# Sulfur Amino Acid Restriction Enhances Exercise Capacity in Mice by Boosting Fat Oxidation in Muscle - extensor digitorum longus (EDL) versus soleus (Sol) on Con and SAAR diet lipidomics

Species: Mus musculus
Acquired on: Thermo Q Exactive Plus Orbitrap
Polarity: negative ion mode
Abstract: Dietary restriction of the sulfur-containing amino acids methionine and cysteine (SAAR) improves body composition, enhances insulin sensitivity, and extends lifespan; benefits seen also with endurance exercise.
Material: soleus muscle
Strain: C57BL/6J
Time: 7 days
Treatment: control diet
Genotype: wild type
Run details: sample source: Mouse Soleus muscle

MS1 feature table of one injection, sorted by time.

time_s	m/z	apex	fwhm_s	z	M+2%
956	825.602	3.1e5	10	1	21
956	956.661	2.9e5	15	1	-
956	694.532	2.0e5	10	-	-
956	713.621	1.2e5	13	1	-
956	809.613	1.1e5	11	1	-
957	738.661	2.6e5	8	-	-
957	769.622	2.3e5	10	1	-
957	535.508	1.4e5	22	-	-
957	673.651	1.2e5	11	-	-
959	538.520	2.9e5	8	1	-
959	850.609	2.4e5	10	1	46
959	797.594	2.0e5	21	-	-
959	951.716	1.8e5	27	1	-
959	975.715	1.7e5	35	1	-
959	754.657	1.7e5	11	-	-
959	647.635	1.6e5	20	1	-
959	648.558	1.5e5	11	-	-
959	719.691	1.5e5	11	-	-
959	836.539	1.2e5	18	-	-
959	906.660	1.2e5	10	-	-
959	877.627	1.1e5	8	-	-
960	746.571	9.6e5	10	1	14
960	848.695	6.3e5	10	1	-
960	537.489	4.3e5	36	1	-
960	701.493	2.0e5	7	-	-
960	862.594	2.0e5	43	1	-
960	897.707	1.6e5	11	1	-
960	769.545	1.4e5	6	-	-
960	882.662	1.2e5	20	-	-
962	818.628	7.4e5	10	1	34
962	702.604	3.2e5	11	1	-
962	924.673	2.3e5	13	1	-
962	985.738	2.2e5	20	1	-
962	761.593	2.0e5	17	-	-
962	639.522	1.6e5	14	-	-
963	891.717	2.9e5	11	1	-
963	800.661	2.0e5	10	1	-
963	775.755	1.5e5	11	-	-
963	782.650	1.2e5	8	-	-
964	721.545	7.2e5	10	1	-
964	884.579	5.5e5	10	1	-
964	724.518	4.7e5	8	-	-
964	680.512	3.2e5	10	1	-
964	875.712	3.1e5	8	-	-
964	900.669	3.1e5	21	-	-
964	692.342	2.0e5	8	-	-
964	663.521	1.8e5	10	-	-
964	720.548	1.8e5	8	-	-
964	697.503	1.8e5	20	-	-
964	984.743	1.7e5	10	-	-
966	653.493	9.6e5	11	1	33
966	785.646	3.7e5	11	1	-
966	950.693	2.8e5	11	-	-
966	683.625	2.5e5	10	1	-
966	808.667	2.3e5	8	1	-
966	661.651	1.9e5	20	1	-
966	744.593	1.4e5	13	-	-
966	879.658	1.4e5	13	-	-
966	649.589	1.2e5	31	-	-
967	862.665	9.2e5	11	1	26
967	710.642	5.7e5	11	1	17
967	917.649	2.8e5	13	1	37
967	854.591	1.9e5	10	1	-
967	833.760	1.1e5	15	-	-
967	944.664	1.1e5	8	-	-
969	828.594	7.5e5	14	1	20
969	220.147	3.9e5	13	-	-
969	915.599	2.1e5	8	1	-
970	969.610	7.6e5	10	1	23
970	661.440	6.8e5	10	1	-
970	997.855	4.4e5	14	1	24
970	812.661	4.3e5	10	1	-
970	479.483	4.1e5	53	1	-
970	849.641	3.8e5	7	1	-
970	689.683	2.0e5	11	1	-
970	573.489	1.9e5	8	1	-
970	615.443	1.3e5	8	-	-
970	787.613	1.3e5	8	1	-
971	727.553	7.9e5	11	-	-
971	885.708	6.0e5	11	1	21
971	610.579	2.1e5	11	1	-
971	477.393	1.8e5	8	-	-
971	886.592	1.7e5	17	1	-
971	818.592	1.3e5	148	-	-
971	973.809	1.2e5	13	-	-
971	742.576	1.2e5	8	-	-
971	724.583	1.0e5	10	-	-
973	665.537	2.4e5	15	1	-
973	421.405	1.6e5	14	-	-
973	807.633	1.4e5	13	-	-
973	805.765	1.3e5	18	1	-
974	655.564	6.5e5	10	1	-
974	827.598	5.7e5	13	-	-
974	628.546	4.9e5	8	1	34
974	798.602	3.6e5	14	1	-
974	501.432	2.9e5	10	1	-
974	713.622	2.3e5	13	1	-
974	901.673	1.9e5	21	-	-
974	637.592	1.8e5	11	-	-
976	671.528	4.8e5	10	1	-
976	977.729	3.5e5	29	1	-
976	592.568	2.3e5	10	-	-
976	674.504	2.2e5	14	1	-
976	701.323	1.4e5	10	1	-
976	670.533	1.2e5	7	-	-
977	603.477	3.5e5	11	1	44
977	653.469	1.7e5	6	-	-
977	926.685	1.6e5	13	1	-
977	934.708	1.5e5	22	-	-
977	569.437	1.4e5	49	1	-
977	791.749	1.2e5	24	1	-
977	820.646	1.1e5	8	1	-
977	905.671	1.1e5	13	-	-
978	806.604	4.5e5	18	-	-
978	549.525	1.6e5	25	-	-
978	768.672	1.3e5	8	-	-
978	888.672	1.1e5	13	-	-
980	255.822	3.3e5	14	-	-
980	257.819	3.1e5	15	-	-
980	834.656	2.1e5	13	-	-
980	219.845	1.5e5	14	-	-
980	591.453	1.3e5	10	-	-
981	933.705	2.4e5	22	-	-
981	313.218	1.9e5	21	-	-
981	865.674	1.3e5	11	-	-
981	938.691	1.1e5	7	-	-
981	259.816	1.1e5	13	-	-
983	856.689	8.6e5	10	1	16
983	832.645	3.7e5	10	1	-
983	696.549	2.7e5	10	-	-
983	846.600	2.4e5	10	-	-
983	636.594	2.0e5	8	-	-
983	754.358	1.5e5	6	-	-
983	773.738	1.3e5	35	-	-
983	521.437	1.2e5	11	-	-
984	700.519	6.8e5	10	1	-
984	822.603	2.5e5	13	-	-
984	673.500	2.4e5	10	-	-
984	699.520	2.0e5	18	-	-
984	872.618	1.5e5	8	-	-
984	639.521	1.3e5	10	-	-
984	825.633	1.1e5	77	-	-
986	730.576	4.4e5	11	1	22
986	299.202	2.4e5	14	-	-
986	703.697	1.5e5	14	1	-
986	618.584	1.3e5	13	-	-
987	747.723	5.7e5	10	1	-
987	799.661	5.2e5	11	1	26
987	931.663	3.8e5	13	1	40
987	533.530	2.8e5	10	1	-
987	958.679	1.3e5	11	-	-
987	973.668	1.2e5	10	-	-
988	657.580	4.8e5	8	1	-
988	630.560	3.7e5	10	1	39
988	625.438	2.1e5	10	1	-
988	848.616	1.7e5	11	-	-
988	594.583	1.3e5	10	-	-
988	814.602	1.1e5	6	-	-
988	850.752	1.1e5	13	-	-
990	968.702	9.6e5	11	1	20
990	681.580	7.2e5	10	1	26
990	683.527	5.5e5	11	1	-
990	899.724	3.3e5	11	1	-
990	698.632	3.2e5	11	-	-
990	787.754	2.9e5	13	1	-
990	953.731	2.2e5	22	1	-
990	815.337	1.4e5	219	-	-
990	674.588	1.2e5	7	-	-
991	644.598	4.3e5	10	1	-
991	687.666	2.1e5	8	1	-
991	944.659	2.1e5	10	1	-
991	773.590	1.2e5	6	-	-
992	724.644	3.5e5	11	1	-
992	726.535	2.9e5	11	-	-
992	557.437	1.6e5	22	1	-
992	682.527	1.5e5	13	-	-
992	962.595	1.2e5	13	-	-
992	722.561	1.1e5	6	-	-
994	756.592	8.5e5	11	1	-
994	979.745	5.2e5	21	1	-
994	723.561	4.6e5	11	1	-
994	789.626	2.3e5	11	-	-
994	501.432	2.1e5	10	-	-
994	659.526	1.3e5	6	-	-
994	754.591	1.1e5	17	-	-
994	491.408	1.1e5	7	-	-
995	742.333	9.2e5	13	1	38
995	655.508	7.0e5	13	1	34
995	654.579	6.8e5	11	1	15
995	571.453	5.6e5	36	1	-
995	758.608	4.3e5	13	-	-
995	627.560	4.2e5	11	1	36
995	959.721	3.4e5	25	1	-
995	848.774	1.5e5	7	-	-
995	983.720	1.1e5	42	-	-
997	642.561	1.7e5	8	-	-
998	679.511	7.0e5	8	1	38
998	669.580	2.2e5	14	1	33
998	780.709	2.0e5	10	1	-
998	750.533	1.8e5	7	-	-
998	754.569	1.5e5	7	-	-
998	547.546	1.5e5	14	-	-
998	641.537	1.3e5	15	-	-
998	709.541	1.3e5	8	-	-
998	761.737	1.3e5	11	-	-
998	591.577	1.2e5	10	-	-
999	747.560	3.9e5	8	1	-
999	706.527	2.3e5	8	-	-
999	782.609	1.9e5	20	1	-
999	685.543	1.8e5	11	-	-
999	689.537	1.4e5	7	-	-
999	221.842	1.3e5	46	-	-
999	563.541	1.2e5	27	-	-
999	981.872	1.1e5	14	1	-
1001	902.685	6.4e5	13	1	19
1001	810.680	4.7e5	8	1	-
1001	808.622	1.6e5	21	1	-
1001	877.729	1.5e5	10	-	-
1001	928.662	1.1e5	6	-	-
1001	836.681	1.0e5	7	-	-
1002	952.709	5.7e5	11	1	-
1002	873.677	4.7e5	6	1	-
1002	830.607	1.9e5	8	1	-
1002	611.526	1.1e5	7	-	-
1004	729.566	7.8e5	20	-	-
1004	864.671	4.3e5	8	-	-
1004	889.721	4.2e5	11	-	-
1004	985.736	2.7e5	27	1	-
1004	758.972	1.4e5	25	-	-
1004	939.693	1.2e5	34	-	-
1004	768.671	1.1e5	10	-	-
1004	829.697	1.1e5	6	-	-
1005	935.719	5.2e5	21	1	-
1005	668.578	2.2e5	14	-	-
1005	695.595	2.2e5	14	1	-
1005	667.553	1.8e5	15	-	-
1005	632.600	1.8e5	13	-	-
1005	720.375	1.8e5	8	-	-
1006	565.521	5.5e5	25	1	-
1006	865.676	4.0e5	17	1	21
1006	735.697	2.7e5	14	1	23
1006	856.622	1.3e5	10	-	-
1006	970.723	1.1e5	8	-	-
1008	800.618	4.3e5	10	1	-
1008	738.663	3.3e5	11	-	-
1008	863.679	2.0e5	10	-	-
1008	731.729	1.4e5	10	1	-
1008	758.943	1.2e5	17	-	-
1009	595.578	3.8e5	8	1	-
1009	900.715	3.4e5	10	1	-
1009	840.691	1.1e5	6	-	-
1009	714.622	1.1e5	13	-	-
1011	915.694	3.7e5	18	1	-
1011	712.647	2.9e5	13	1	-
1011	537.489	2.7e5	11	1	-
1011	742.665	1.3e5	98	-	-
1011	847.813	1.2e5	38	-	-
1011	938.693	1.1e5	28	-	-
1011	765.197	1.1e5	7	-	-
1012	706.571	6.2e5	15	-	-
1012	638.610	4.4e5	10	-	-
1012	826.634	2.3e5	11	1	-
1012	862.789	2.1e5	10	-	-
1012	693.568	1.2e5	13	-	-
1012	758.648	1.1e5	17	-	-
1014	961.735	8.6e5	24	1	-
1014	848.678	2.1e5	7	-	-
1014	301.217	1.2e5	165	-	-
1014	592.568	1.2e5	11	-	-
1014	937.688	1.2e5	20	-	-
1014	833.796	1.1e5	10	-	-
1014	954.724	1.1e5	8	-	-
1015	928.701	3.2e5	13	1	23
1016	780.581	3.3e5	11	-	-
1016	781.584	2.7e5	13	1	-
1016	666.605	2.7e5	11	-	-
1016	904.870	1.6e5	6	-	-
1016	876.843	1.6e5	8	-	-
1016	505.424	1.2e5	6	-	-
1016	699.559	1.1e5	7	-	-
1016	766.627	1.1e5	8	-	-
1018	449.436	3.4e5	13	1	-
1018	639.631	2.0e5	41	-	-
1018	522.534	2.0e5	34	-	-
1018	786.629	1.7e5	8	-	-
1018	771.479	1.5e5	20	2	-
1018	631.508	1.5e5	13	-	-
1019	806.597	6.4e5	10	1	-
1019	902.855	2.6e5	10	1	-
1019	930.888	2.3e5	10	1	-
1019	749.588	1.7e5	8	1	-
1019	981.766	1.6e5	36	1	-
1019	874.634	1.3e5	10	-	-
1019	958.791	1.3e5	8	1	-
1019	972.807	1.1e5	6	1	-
1020	529.462	6.0e5	8	1	-
1020	884.720	2.1e5	8	1	-
1020	758.956	1.5e5	14	-	-
1020	577.556	1.2e5	32	-	-
1022	549.561	7.7e5	36	1	-
1022	941.709	6.5e5	17	1	-
1022	789.769	3.9e5	10	1	-
1022	521.530	3.8e5	52	-	-
1022	664.626	2.7e5	10	1	-
1022	735.397	1.3e5	8	-	-
1022	791.639	1.3e5	21	-	-
1022	867.648	1.2e5	11	1	-
1022	917.664	1.1e5	7	1	-
1023	987.750	6.7e5	24	1	-
1023	850.633	2.3e5	8	1	-
1023	657.525	1.4e5	10	1	-
1025	747.479	2.4e5	15	2	-
1025	829.801	2.3e5	14	1	28
1025	964.708	1.2e5	22	-	-
1025	723.982	1.1e5	32	-	-
1026	690.642	4.3e5	10	1	-
1026	893.664	4.2e5	17	1	-
1026	752.676	2.7e5	13	1	-
1026	559.453	2.5e5	14	1	-
1027	683.640	3.8e5	10	-	-
1027	731.584	3.1e5	10	1	-
1027	901.742	2.1e5	7	1	-
1027	914.731	1.6e5	8	1	-
1027	814.633	1.1e5	8	-	-
1027	890.683	1.0e5	6	-	-
1029	726.663	6.8e5	10	1	-
1029	573.468	4.3e5	41	1	-
1029	711.559	2.2e5	10	1	-
1029	729.713	1.8e5	8	-	-
1029	575.578	1.7e5	13	-	-
1029	702.619	1.3e5	13	-	-
1029	732.655	1.3e5	7	-	-
1030	967.723	8.4e5	17	1	-
1030	707.585	6.0e5	11	1	-
1030	937.735	3.4e5	21	1	27
1030	904.697	1.6e5	14	-	-
1030	576.581	1.1e5	10	-	-
1030	723.480	1.0e5	27	-	-
1032	738.663	2.9e5	8	-	-
1032	653.469	1.6e5	8	-	-
1032	990.628	1.5e5	11	1	-
1032	780.393	1.0e5	8	-	-
1033	770.364	9.0e5	11	1	38
1033	894.370	1.7e5	11	1	-
1034	759.759	9.6e5	11	1	19
1034	795.593	1.9e5	36	1	-
1034	822.756	1.8e5	8	-	-
1034	867.693	1.3e5	13	-	-
1036	679.637	4.0e5	20	-	-
1036	995.788	1.7e5	42	1	-
1036	901.711	1.6e5	21	1	-
1036	890.858	1.5e5	7	-	-
1037	963.750	8.5e5	22	1	63
1037	720.652	7.2e5	11	1	12
1037	919.680	7.2e5	15	1	-
1037	965.711	1.8e5	45	1	-
1037	731.729	1.1e5	18	-	-
1039	594.583	9.6e5	10	1	8
1039	678.642	2.1e5	15	-	-
1039	681.678	1.9e5	32	-	-
1039	597.583	1.5e5	21	-	-
1039	991.726	1.3e5	39	-	-
1039	615.550	1.2e5	39	-	-
1039	745.744	1.2e5	28	-	-
1039	718.315	1.1e5	117	-	-
1039	591.572	1.1e5	41	-	-
1040	748.487	3.0e5	38	2	-
1040	906.672	1.9e5	11	1	42
1040	724.989	1.7e5	38	-	-
1040	939.704	1.5e5	21	1	-
1040	463.452	1.2e5	13	-	-
1040	772.484	1.2e5	28	-	-
1040	980.745	1.1e5	10	-	-
1041	877.713	1.6e5	31	-	-
1041	697.564	1.4e5	7	-	-
1041	863.594	1.3e5	13	-	-
1043	809.610	5.5e5	18	1	-
1043	887.641	3.2e5	11	1	-
1043	827.621	3.1e5	11	-	-
1043	748.405	1.9e5	8	-	-
1043	639.557	1.2e5	11	-	-
1043	773.775	1.1e5	7	-	-
1044	828.652	6.6e5	10	1	17
1044	989.766	6.6e5	22	1	22
1044	869.665	2.0e5	14	1	-
1044	724.487	2.0e5	43	-	-
1046	697.656	2.2e5	7	-	-
1046	927.730	2.1e5	22	1	-
1046	770.689	1.4e5	10	-	-
1046	992.732	1.2e5	33	-	-
1047	783.699	1.7e5	11	-	-
1047	747.480	1.5e5	33	-	-
1048	945.695	7.8e5	13	1	-
1048	666.641	7.4e5	10	1	-
1048	746.641	5.2e5	139	1	-
1048	972.710	4.2e5	14	1	-
1048	898.682	2.4e5	14	-	-
1048	904.733	2.2e5	22	-	-
1048	565.521	2.2e5	11	-	-
1048	742.987	1.2e5	15	-	-
